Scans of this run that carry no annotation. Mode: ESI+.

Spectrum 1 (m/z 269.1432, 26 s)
110.0715 ... 100%;
120.0818 ... 28%;
223.1556 ... 17%;
234.1240 ... 14%;
166.0602 ... 13%;
156.0776 ... 12%;
253.0916 ... 9%;
251.1501 ... 9%;
86.0983 ... 6%;
178.1311 ... 6%

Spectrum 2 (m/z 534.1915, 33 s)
369.1130 ... 100%;
240.0547 ... 78%;
222.0443 ... 50%;
387.1222 ... 42%;
370.1180 ... 16%;
196.0637 ... 14%;
213.1248 ... 13%;
204.0323 ... 10%;
391.0953 ... 10%;
178.0524 ... 10%

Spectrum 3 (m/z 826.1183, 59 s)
622.0288 ... 100%;
188.0708 ... 26%;
623.0325 ... 15%;
205.0965 ... 13%

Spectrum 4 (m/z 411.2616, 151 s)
213.1230 ... 100%;
171.1476 ... 19%;
116.0713 ... 13%;
70.0664 ... 10%;
214.1277 ... 9%;
71.0669 ... 4%;
72.0834 ... 4%

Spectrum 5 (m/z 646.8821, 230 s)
244.1287 ... 100%;
147.0758 ... 24%;
226.1546 ... 13%;
245.1316 ... 12%;
201.1198 ... 9%;
173.1279 ... 9%;
227.1027 ... 7%;
438.3111 ... 6%;
634.4269 ... 6%;
129.1031 ... 4%

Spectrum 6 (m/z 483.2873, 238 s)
215.1397 ... 100%;
183.1489 ... 28%;
211.1439 ... 26%;
308.1959 ... 14%;
391.2363 ... 13%;
101.0723 ... 10%;
216.1407 ... 10%;
294.1786 ... 10%;
409.2464 ... 9%;
312.1926 ... 9%

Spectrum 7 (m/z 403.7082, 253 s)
120.0807 ... 100%;
219.1493 ... 54%;
245.1134 ... 47%;
247.1436 ... 29%;
217.1333 ... 26%;
169.0974 ... 19%;
70.0665 ... 19%;
141.1017 ... 15%;
318.1801 ... 9%;
121.0833 ... 9%

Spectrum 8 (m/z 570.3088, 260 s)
473.2765 ... 100%;
376.2238 ... 34%;
197.1279 ... 31%;
169.1326 ... 27%;
474.2799 ... 20%;
525.2618 ... 18%;
217.1331 ... 15%;
245.1293 ... 14%;
279.1703 ... 13%;
441.2188 ... 13%

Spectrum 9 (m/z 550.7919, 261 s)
230.1130 ... 100%;
337.2236 ... 42%;
155.0809 ... 28%;
136.0753 ... 28%;
183.1491 ... 25%;
365.2178 ... 23%;
217.1329 ... 22%;
235.1440 ... 21%;
213.0869 ... 17%;
245.1272 ... 17%

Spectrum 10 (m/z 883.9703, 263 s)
244.1287 ... 100%;
201.1235 ... 57%;
300.1920 ... 56%;
883.9647 ... 20%;
572.3446 ... 19%;
245.1315 ... 17%;
173.1280 ... 16%;
463.2532 ... 13%;
147.0778 ... 12%;
733.8765 ... 12%

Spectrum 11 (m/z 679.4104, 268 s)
263.1385 ... 100%;
213.1235 ... 65%;
226.1543 ... 22%;
217.1346 ... 16%;
376.1692 ... 16%;
70.0665 ... 15%;
120.0815 ... 15%;
264.1416 ... 14%;
136.0755 ... 14%;
129.0978 ... 14%

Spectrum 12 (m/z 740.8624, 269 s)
263.1387 ... 100%;
217.1327 ... 27%;
226.1544 ... 25%;
233.0949 ... 22%;
264.1414 ... 18%;
245.1277 ... 14%;
185.0912 ... 12%;
714.3824 ... 11%;
261.0907 ... 11%;
166.0852 ... 10%

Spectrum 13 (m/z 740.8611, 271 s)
263.1385 ... 100%;
233.0955 ... 33%;
217.1331 ... 31%;
185.0935 ... 25%;
226.1542 ... 25%;
129.1018 ... 23%;
264.1411 ... 19%;
714.3828 ... 18%;
326.1733 ... 13%;
261.0887 ... 12%

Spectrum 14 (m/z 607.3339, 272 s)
230.1131 ... 100%;
337.2235 ... 29%;
365.2184 ... 18%;
136.0753 ... 18%;
185.1647 ... 17%;
183.1490 ... 15%;
213.0866 ... 15%;
213.1592 ... 15%;
155.0807 ... 13%;
217.1329 ... 12%

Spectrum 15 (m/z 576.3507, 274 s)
404.7274 ... 100%;
390.7310 ... 45%;
183.1493 ... 36%;
231.1703 ... 35%;
405.2291 ... 35%;
86.0962 ... 28%;
447.2718 ... 24%;
129.1013 ... 22%;
391.2294 ... 21%;
70.0661 ... 20%

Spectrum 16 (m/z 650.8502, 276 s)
230.1130 ... 100%;
201.1231 ... 42%;
337.2231 ... 34%;
300.1915 ... 23%;
365.2148 ... 21%;
173.1289 ... 20%;
183.1482 ... 12%;
245.1283 ... 12%;
213.0866 ... 12%;
155.0813 ... 12%

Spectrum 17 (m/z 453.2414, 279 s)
120.0803 ... 100%;
217.1320 ... 64%;
227.1035 ... 45%;
166.0850 ... 39%;
245.1273 ... 32%;
199.1087 ... 22%;
326.1691 ... 13%;
171.1146 ... 13%;
143.1172 ... 12%;
298.1704 ... 11%

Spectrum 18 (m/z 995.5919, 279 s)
698.3858 ... 100%;
995.5928 ... 42%;
699.3888 ... 37%;
583.3240 ... 25%;
880.5251 ... 24%;
752.4681 ... 15%;
881.5310 ... 13%;
455.2651 ... 13%;
342.1823 ... 11%;
584.3238 ... 10%

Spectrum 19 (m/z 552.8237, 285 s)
193.0968 ... 100%;
136.0753 ... 96%;
221.0917 ... 31%;
86.0968 ... 21%;
288.2024 ... 21%;
401.2871 ... 18%;
514.3697 ... 17%;
258.1080 ... 17%;
371.1912 ... 16%;
271.1768 ... 15%

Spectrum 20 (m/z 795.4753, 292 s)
795.4745 ... 100%;
231.1693 ... 56%;
280.1656 ... 48%;
326.1718 ... 48%;
227.1030 ... 48%;
199.1080 ... 42%;
441.3079 ... 35%;
439.2527 ... 35%;
209.0930 ... 34%;
86.0969 ... 34%

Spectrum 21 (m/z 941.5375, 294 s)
941.5377 ... 100%;
292.1296 ... 91%;
421.1716 ... 76%;
136.0751 ... 47%;
441.3073 ... 34%;
181.0971 ... 28%;
730.9521 ... 25%;
730.3768 ... 25%;
231.1694 ... 22%;
825.9477 ... 19%

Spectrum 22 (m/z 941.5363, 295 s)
292.1288 ... 100%;
941.5369 ... 98%;
421.1722 ... 68%;
136.0755 ... 47%;
441.3076 ... 34%;
181.0963 ... 26%;
730.3771 ... 23%;
730.9510 ... 21%;
731.4566 ... 21%;
826.4517 ... 18%

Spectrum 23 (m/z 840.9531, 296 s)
475.2229 ... 100%;
583.3239 ... 89%;
624.3727 ... 83%;
227.1025 ... 81%;
296.1955 ... 49%;
326.1711 ... 43%;
525.3014 ... 39%;
625.3751 ... 32%;
606.3588 ... 31%;
395.2678 ... 31%

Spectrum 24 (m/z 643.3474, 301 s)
230.1134 ... 100%;
337.2227 ... 42%;
285.1800 ... 36%;
365.2178 ... 28%;
136.0756 ... 25%;
594.3226 ... 18%;
609.3414 ... 15%;
183.1479 ... 14%;
399.2027 ... 12%;
231.1167 ... 11%

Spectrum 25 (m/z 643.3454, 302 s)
230.1132 ... 100%;
337.2247 ... 43%;
285.1813 ... 35%;
136.0755 ... 30%;
365.2183 ... 28%;
183.1496 ... 17%;
155.0816 ... 17%;
594.3224 ... 15%;
399.2032 ... 13%;
213.0859 ... 13%

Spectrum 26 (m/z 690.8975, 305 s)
136.0756 ... 100%;
249.1597 ... 72%;
277.1548 ... 30%;
334.1750 ... 25%;
642.4288 ... 10%;
250.1624 ... 10%;
401.2842 ... 10%;
469.2462 ... 9%;
137.0781 ... 8%;
690.8979 ... 7%

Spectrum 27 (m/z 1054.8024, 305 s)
647.3402 ... 100%;
136.0752 ... 87%;
292.1298 ... 79%;
428.2136 ... 76%;
421.1714 ... 50%;
441.3091 ... 49%;
244.0928 ... 48%;
299.1713 ... 47%;
227.1746 ... 45%;
185.1292 ... 39%

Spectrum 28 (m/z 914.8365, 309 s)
475.2226 ... 100%;
583.3234 ... 86%;
653.3603 ... 81%;
473.2764 ... 64%;
227.1031 ... 59%;
453.2457 ... 49%;
326.1707 ... 45%;
340.1604 ... 41%;
455.2638 ... 34%;
638.3491 ... 32%

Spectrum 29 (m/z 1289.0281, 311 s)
475.2227 ... 100%;
583.3246 ... 58%;
326.1713 ... 33%;
227.1025 ... 31%;
1057.5403 ... 30%;
476.2248 ... 23%;
584.3278 ... 18%;
1058.5421 ... 17%;
888.4688 ... 14%;
1032.6115 ... 13%

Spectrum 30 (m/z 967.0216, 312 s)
475.2219 ... 100%;
583.3238 ... 99%;
227.1021 ... 85%;
326.1700 ... 52%;
638.3507 ... 44%;
455.2642 ... 39%;
584.3263 ... 35%;
235.1431 ... 32%;
136.0756 ... 31%;
342.1810 ... 31%

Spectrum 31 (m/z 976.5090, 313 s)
235.1440 ... 100%;
217.1326 ... 74%;
263.1393 ... 63%;
136.0752 ... 61%;
245.1274 ... 55%;
340.1604 ... 47%;
475.2230 ... 45%;
710.0345 ... 34%;
756.8989 ... 34%;
453.2448 ... 32%

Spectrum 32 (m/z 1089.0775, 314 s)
640.3669 ... 100%;
392.1924 ... 74%;
323.1713 ... 52%;
410.2050 ... 51%;
491.2620 ... 49%;
300.1926 ... 47%;
641.3757 ... 45%;
201.1225 ... 36%;
187.1446 ... 32%;
395.2274 ... 25%

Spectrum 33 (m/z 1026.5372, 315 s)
300.1914 ... 100%;
201.1234 ... 84%;
475.2231 ... 32%;
173.1288 ... 31%;
463.2566 ... 25%;
301.1955 ... 19%;
340.1630 ... 17%;
227.1022 ... 16%;
1026.5416 ... 14%;
326.1726 ... 13%

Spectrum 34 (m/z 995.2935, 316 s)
583.3240 ... 100%;
475.2227 ... 93%;
227.1023 ... 69%;
326.1714 ... 50%;
455.2652 ... 39%;
638.3535 ... 38%;
213.1605 ... 38%;
944.5112 ... 37%;
249.1284 ... 33%;
584.3253 ... 33%

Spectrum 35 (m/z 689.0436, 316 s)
187.1075 ... 100%;
136.0751 ... 28%;
642.4302 ... 22%;
617.3438 ... 19%;
617.6777 ... 18%;
514.3710 ... 15%;
401.2878 ... 14%;
469.7393 ... 13%;
470.2410 ... 12%;
618.0139 ... 11%

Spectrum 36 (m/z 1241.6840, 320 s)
1131.5774 ... 100%;
441.3071 ... 99%;
1151.6945 ... 95%;
1241.6844 ... 95%;
864.4514 ... 94%;
730.9529 ... 85%;
1131.0726 ... 82%;
864.9520 ... 82%;
649.3231 ... 81%;
734.3764 ... 81%

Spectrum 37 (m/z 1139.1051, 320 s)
392.1914 ... 100%;
410.2030 ... 76%;
491.2618 ... 72%;
840.4845 ... 70%;
323.1711 ... 65%;
187.1430 ... 39%;
120.0802 ... 37%;
841.4832 ... 29%;
332.2172 ... 26%;
219.1338 ... 25%

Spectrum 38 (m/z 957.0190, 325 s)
475.2208 ... 100%;
583.3226 ... 90%;
227.1020 ... 79%;
340.1611 ... 72%;
326.1711 ... 56%;
226.1184 ... 54%;
898.1524 ... 52%;
897.8181 ... 51%;
455.2629 ... 45%;
638.3494 ... 39%

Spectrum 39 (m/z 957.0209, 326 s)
475.2227 ... 100%;
583.3230 ... 99%;
227.1022 ... 85%;
340.1611 ... 72%;
226.1187 ... 67%;
326.1717 ... 58%;
897.8153 ... 50%;
638.3522 ... 43%;
342.1814 ... 37%;
584.3297 ... 37%

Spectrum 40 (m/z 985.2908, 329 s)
583.3236 ... 100%;
475.2208 ... 86%;
340.1631 ... 73%;
227.1030 ... 60%;
326.1718 ... 41%;
584.3307 ... 33%;
455.2635 ... 32%;
620.3411 ... 29%;
638.3483 ... 28%;
342.1816 ... 27%

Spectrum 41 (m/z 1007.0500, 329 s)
475.2216 ... 100%;
583.3246 ... 93%;
227.1020 ... 69%;
340.1605 ... 59%;
300.1923 ... 58%;
326.1717 ... 50%;
638.3497 ... 38%;
584.3247 ... 37%;
455.2640 ... 35%;
201.1229 ... 35%

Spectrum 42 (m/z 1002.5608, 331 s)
583.3246 ... 100%;
457.2667 ... 95%;
227.1028 ... 70%;
300.1909 ... 64%;
326.1706 ... 56%;
340.1615 ... 55%;
453.2453 ... 47%;
638.3495 ... 42%;
584.3292 ... 40%;
201.1245 ... 34%

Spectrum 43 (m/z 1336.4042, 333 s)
457.2661 ... 100%;
583.3248 ... 67%;
1039.5817 ... 40%;
326.1708 ... 32%;
227.1026 ... 30%;
1032.6063 ... 28%;
638.3519 ... 26%;
584.3261 ... 23%;
458.2728 ... 22%;
1040.5985 ... 20%

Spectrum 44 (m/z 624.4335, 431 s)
622.0286 ... 100%;
540.0065 ... 11%;
477.9889 ... 4%

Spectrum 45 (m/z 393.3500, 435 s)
393.3476 ... 100%;
307.3099 ... 24%;
308.3110 ... 8%

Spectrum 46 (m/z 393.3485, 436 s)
393.3474 ... 100%;
307.3108 ... 22%;
308.3087 ... 6%

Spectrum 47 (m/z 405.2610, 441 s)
405.2606 ... 100%;
283.2657 ... 11%;
293.1393 ... 5%;
142.0625 ... 3%;
284.2689 ... 3%

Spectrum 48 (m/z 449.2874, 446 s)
449.2858 ... 100%;
120.0803 ... 16%;
166.0858 ... 11%;
337.1634 ... 5%

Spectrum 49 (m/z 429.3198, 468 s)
429.3209 ... 100%;
120.0808 ... 55%;
166.0861 ... 26%;
149.0584 ... 5%;
167.0884 ... 4%

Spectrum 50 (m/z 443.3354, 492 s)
443.3346 ... 100%

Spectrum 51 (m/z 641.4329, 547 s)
641.4376 ... 100%;
641.8789 ... 5%;
641.3328 ... 5%

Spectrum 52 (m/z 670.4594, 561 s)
670.4558 ... 100%;
622.0302 ... 7%;
667.4006 ... 7%

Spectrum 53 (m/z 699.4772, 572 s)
699.4747 ... 100%;
699.5502 ... 6%

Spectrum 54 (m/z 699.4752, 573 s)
699.4745 ... 100%;
117.0902 ... 5%;
447.2954 ... 5%

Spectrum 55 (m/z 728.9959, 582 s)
728.9984 ... 100%;
117.0913 ... 8%

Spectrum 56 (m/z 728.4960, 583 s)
728.4974 ... 100%;
727.9945 ... 4%;
727.4843 ... 3%

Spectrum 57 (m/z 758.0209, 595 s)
758.0210 ... 100%;
756.5153 ... 5%;
755.4539 ... 5%;
117.0919 ... 5%;
175.1330 ... 5%;
186.1225 ... 4%;
184.0699 ... 4%;
563.3752 ... 4%;
389.2568 ... 4%

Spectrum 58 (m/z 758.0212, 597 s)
758.0189 ... 100%;
756.5066 ... 7%;
447.2927 ... 5%;
184.0709 ... 4%;
755.4485 ... 4%;
186.1192 ... 3%;
563.3755 ... 3%;
117.0919 ... 3%;
621.4187 ... 2%

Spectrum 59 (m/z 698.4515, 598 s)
698.4503 ... 100%;
675.9426 ... 6%;
87.0449 ... 4%

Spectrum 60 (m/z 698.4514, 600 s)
698.4500 ... 100%;
675.4563 ... 10%;
649.4085 ... 5%

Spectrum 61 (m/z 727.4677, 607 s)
727.4684 ... 100%;
704.4738 ... 5%;
284.8126 ... 5%;
268.8260 ... 4%

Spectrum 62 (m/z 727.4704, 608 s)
727.4730 ... 100%;
87.0446 ... 6%;
704.9734 ... 5%;
704.4533 ... 4%;
475.2708 ... 3%

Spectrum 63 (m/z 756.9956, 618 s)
756.9933 ... 100%;
755.4599 ... 6%;
733.9904 ... 5%;
733.5179 ... 5%;
733.4901 ... 3%;
533.3222 ... 3%;
591.3664 ... 3%;
734.4926 ... 3%

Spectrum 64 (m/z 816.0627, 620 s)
816.0592 ... 100%;
814.5471 ... 10%;
621.4208 ... 3%;
447.2904 ... 3%;
389.2561 ... 3%;
313.1989 ... 2%;
563.3698 ... 2%;
679.4578 ... 2%

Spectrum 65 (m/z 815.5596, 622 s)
815.5601 ... 100%;
505.3385 ... 4%;
117.0922 ... 4%;
447.2979 ... 3%;
563.3792 ... 3%;
813.5413 ... 2%;
796.5457 ... 2%

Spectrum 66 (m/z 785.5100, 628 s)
785.5133 ... 100%;
475.2888 ... 4%;
184.0721 ... 3%;
284.8145 ... 3%;
87.0416 ... 3%;
417.2458 ... 2%;
763.4979 ... 2%

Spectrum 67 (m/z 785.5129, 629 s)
785.5111 ... 100%;
184.0720 ... 5%;
190.9033 ... 5%;
762.5093 ... 4%;
707.4539 ... 3%;
783.0301 ... 3%

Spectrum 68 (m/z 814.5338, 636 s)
814.5345 ... 100%;
475.2856 ... 5%;
591.3714 ... 3%;
417.2440 ... 3%;
765.4944 ... 3%;
87.0435 ... 3%;
200.1232 ... 3%

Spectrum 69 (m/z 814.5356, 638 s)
814.5347 ... 100%;
791.5244 ... 5%;
707.4600 ... 4%;
533.3332 ... 4%;
417.2433 ... 3%;
649.4183 ... 3%;
475.2816 ... 2%;
812.5663 ... 2%;
157.1200 ... 2%;
591.3729 ... 2%

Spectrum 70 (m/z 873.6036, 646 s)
873.6019 ... 100%;
117.0903 ... 5%;
447.2926 ... 3%;
233.1701 ... 3%;
737.4990 ... 3%;
157.1076 ... 3%;
563.3769 ... 2%;
215.1532 ... 2%;
177.1207 ... 2%;
175.1284 ... 2%

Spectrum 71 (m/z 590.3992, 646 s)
590.3998 ... 100%;
587.5490 ... 9%;
588.5425 ... 8%

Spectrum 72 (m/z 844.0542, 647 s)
844.0565 ... 100%;
475.2851 ... 4%;
533.3269 ... 4%;
649.4104 ... 3%;
417.2466 ... 3%;
821.0542 ... 3%;
841.0756 ... 3%;
820.5344 ... 2%;
87.0462 ... 2%;
707.4485 ... 2%

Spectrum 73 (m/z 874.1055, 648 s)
874.1024 ... 100%;
872.5900 ... 8%;
117.0914 ... 4%;
795.5360 ... 3%;
447.2955 ... 3%;
389.2484 ... 3%;
622.4184 ... 3%;
215.1487 ... 2%;
505.3326 ... 2%;
233.1721 ... 2%

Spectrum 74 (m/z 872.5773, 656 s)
872.5764 ... 100%;
475.2869 ... 6%;
533.3224 ... 3%;
765.5073 ... 3%;
823.5348 ... 3%;
766.5024 ... 3%;
870.0956 ... 2%;
707.4564 ... 2%;
870.5911 ... 2%;
649.4087 ... 2%

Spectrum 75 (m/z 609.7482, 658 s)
609.7462 ... 100%;
607.5317 ... 4%;
389.2491 ... 3%

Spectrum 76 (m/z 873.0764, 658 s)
873.0784 ... 100%;
870.1029 ... 4%;
591.3732 ... 4%;
533.3363 ... 3%;
87.0445 ... 3%;
475.2897 ... 3%;
765.4974 ... 3%;
870.5961 ... 3%;
417.2421 ... 2%;
707.4609 ... 2%

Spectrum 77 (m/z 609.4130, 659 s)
609.4131 ... 100%;
313.1977 ... 4%;
447.2923 ... 4%;
563.5466 ... 3%;
117.0918 ... 3%

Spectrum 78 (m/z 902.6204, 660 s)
902.6217 ... 100%;
621.4144 ... 3%;
795.5484 ... 2%;
157.1023 ... 2%;
447.2925 ... 2%

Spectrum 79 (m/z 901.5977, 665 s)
901.5982 ... 100%;
649.4152 ... 4%;
417.2413 ... 4%;
475.2951 ... 3%;
200.1220 ... 3%;
708.4615 ... 2%;
99.0818 ... 2%;
591.3808 ... 2%;
879.6075 ... 2%;
87.0434 ... 2%

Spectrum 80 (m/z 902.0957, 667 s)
902.0996 ... 100%;
649.4153 ... 5%;
707.4570 ... 4%;
591.3670 ... 3%;
765.4918 ... 3%;
475.2928 ... 3%;
87.0441 ... 3%;
200.1216 ... 2%;
533.3244 ... 2%;
766.4958 ... 2%

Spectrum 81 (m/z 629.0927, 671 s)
629.0937 ... 100%;
467.3082 ... 4%;
585.5444 ... 3%;
505.3288 ... 3%

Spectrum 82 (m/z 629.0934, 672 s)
629.0945 ... 100%;
496.3363 ... 3%;
467.3094 ... 3%;
505.3333 ... 3%;
389.2515 ... 3%;
438.2874 ... 2%;
186.1227 ... 2%

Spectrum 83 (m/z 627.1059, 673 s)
624.0372 ... 100%;
625.0370 ... 23%;
624.3767 ... 14%;
467.3097 ... 14%;
409.2643 ... 12%;
542.0126 ... 12%;
625.3831 ... 10%;
389.2485 ... 9%;
447.2958 ... 9%;
623.0332 ... 9%

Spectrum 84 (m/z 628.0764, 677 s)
628.0729 ... 100%;
625.0353 ... 13%;
505.3297 ... 9%;
389.2493 ... 8%;
525.3545 ... 8%;
438.2916 ... 8%;
563.3788 ... 6%;
447.3027 ... 6%;
613.0726 ... 6%;
625.4031 ... 6%

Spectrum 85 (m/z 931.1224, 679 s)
931.1206 ... 100%;
707.4553 ... 5%;
765.5004 ... 5%;
417.2480 ... 3%;
533.3330 ... 3%;
87.0464 ... 3%;
928.6273 ... 3%;
928.1401 ... 2%;
649.4179 ... 2%;
823.5404 ... 2%

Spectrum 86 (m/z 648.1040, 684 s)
648.1052 ... 100%;
186.1215 ... 3%;
467.3068 ... 3%;
447.2989 ... 3%;
409.2680 ... 3%;
409.7643 ... 3%;
505.3327 ... 3%;
563.3635 ... 2%

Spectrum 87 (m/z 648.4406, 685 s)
648.4388 ... 100%;
467.3074 ... 5%;
331.2122 ... 3%;
389.2513 ... 3%;
409.2758 ... 2%;
621.4172 ... 2%;
371.2405 ... 2%

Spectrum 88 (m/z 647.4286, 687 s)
647.4244 ... 100%;
447.2948 ... 15%;
438.2846 ... 8%;
389.2539 ... 7%;
563.3707 ... 6%;
371.2354 ... 6%;
409.2600 ... 6%;
505.3329 ... 6%;
417.2486 ... 5%;
380.7508 ... 5%

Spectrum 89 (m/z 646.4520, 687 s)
632.0866 ... 100%;
447.2936 ... 89%;
175.1328 ... 70%;
505.3353 ... 56%;
632.4130 ... 53%;
563.3830 ... 53%;
545.3723 ... 50%

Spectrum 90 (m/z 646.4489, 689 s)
467.3115 ... 100%;
632.4207 ... 82%;
409.2591 ... 77%;
380.2431 ... 68%;
186.1251 ... 61%;
351.2285 ... 54%;
331.2126 ... 54%;
632.0706 ... 53%;
505.3416 ... 49%;
438.2870 ... 45%

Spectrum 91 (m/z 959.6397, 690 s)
959.6384 ... 100%;
649.4117 ... 6%;
200.1235 ... 4%;
475.2883 ... 4%;
591.3703 ... 4%;
707.4537 ... 4%;
533.3355 ... 4%;
823.5400 ... 4%;
957.1469 ... 3%;
957.6648 ... 3%

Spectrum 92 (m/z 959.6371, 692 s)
959.6411 ... 100%;
87.0452 ... 6%;
649.4122 ... 5%;
765.4842 ... 4%;
200.1201 ... 4%;
957.1400 ... 4%;
475.2872 ... 3%;
707.4534 ... 3%;
957.6733 ... 3%

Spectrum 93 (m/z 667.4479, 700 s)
667.4496 ... 100%;
423.2646 ... 3%;
510.3298 ... 3%;
651.4412 ... 3%;
651.7762 ... 3%;
649.4089 ... 2%;
652.4274 ... 2%

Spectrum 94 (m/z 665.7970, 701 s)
651.4362 ... 100%;
651.7739 ... 79%;
136.0592 ... 45%;
162.0482 ... 40%;
447.2892 ... 38%;
438.2847 ... 38%;
652.1072 ... 38%;
563.3754 ... 37%;
475.2837 ... 33%;
87.0480 ... 32%

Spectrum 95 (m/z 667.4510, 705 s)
667.4510 ... 100%;
651.4379 ... 3%;
651.7714 ... 3%;
380.2476 ... 2%;
438.2874 ... 2%;
505.3307 ... 2%;
621.4099 ... 2%;
87.0446 ... 2%;
417.2421 ... 2%;
467.3169 ... 1%

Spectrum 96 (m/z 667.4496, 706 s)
667.4515 ... 100%;
621.4186 ... 3%;
409.2693 ... 2%;
651.4270 ... 2%;
505.3384 ... 2%;
467.3022 ... 2%;
651.7605 ... 2%;
447.2868 ... 2%;
135.0002 ... 2%;
389.2537 ... 2%

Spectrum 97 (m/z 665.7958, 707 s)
621.4218 ... 100%;
389.2558 ... 71%;
651.4377 ... 71%;
117.0923 ... 69%;
380.2475 ... 68%;
496.3399 ... 67%;
409.2599 ... 63%;
447.2863 ... 60%;
438.7999 ... 58%;
313.1991 ... 48%

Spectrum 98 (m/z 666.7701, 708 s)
666.7668 ... 100%;
495.2705 ... 22%;
496.2722 ... 19%;
551.3351 ... 12%;
135.0027 ... 10%;
651.7611 ... 10%;
176.0719 ... 9%;
603.4581 ... 8%;
607.3996 ... 8%;
438.7844 ... 8%

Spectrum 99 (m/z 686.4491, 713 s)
686.4479 ... 100%;
683.4235 ... 5%;
671.1120 ... 5%;
176.0634 ... 4%;
475.2931 ... 4%;
533.3286 ... 3%;
683.5281 ... 3%;
671.8032 ... 3%;
568.3710 ... 3%;
671.4502 ... 3%

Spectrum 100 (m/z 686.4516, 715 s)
686.4525 ... 100%;
671.4626 ... 4%;
475.2866 ... 4%;
684.4391 ... 4%;
683.4373 ... 4%;
176.0643 ... 3%;
452.2917 ... 3%;
510.3270 ... 3%;
417.2400 ... 3%;
671.1257 ... 3%

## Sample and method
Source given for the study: food fermentation metagenome
Instrument: maXis
Preparation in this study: Standard ethanol extraction; C18 reversed-phase UHPLC on a Bruker maXis Impact, positive polarity LC-MS/MS.
Extract: ethanol
Material: cheddar cheese
Method: C18 RP-UHPLC, positive, maXis Impact
Food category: Cheese_cow_hard
Data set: GFOP - Food - Plate7 cheese
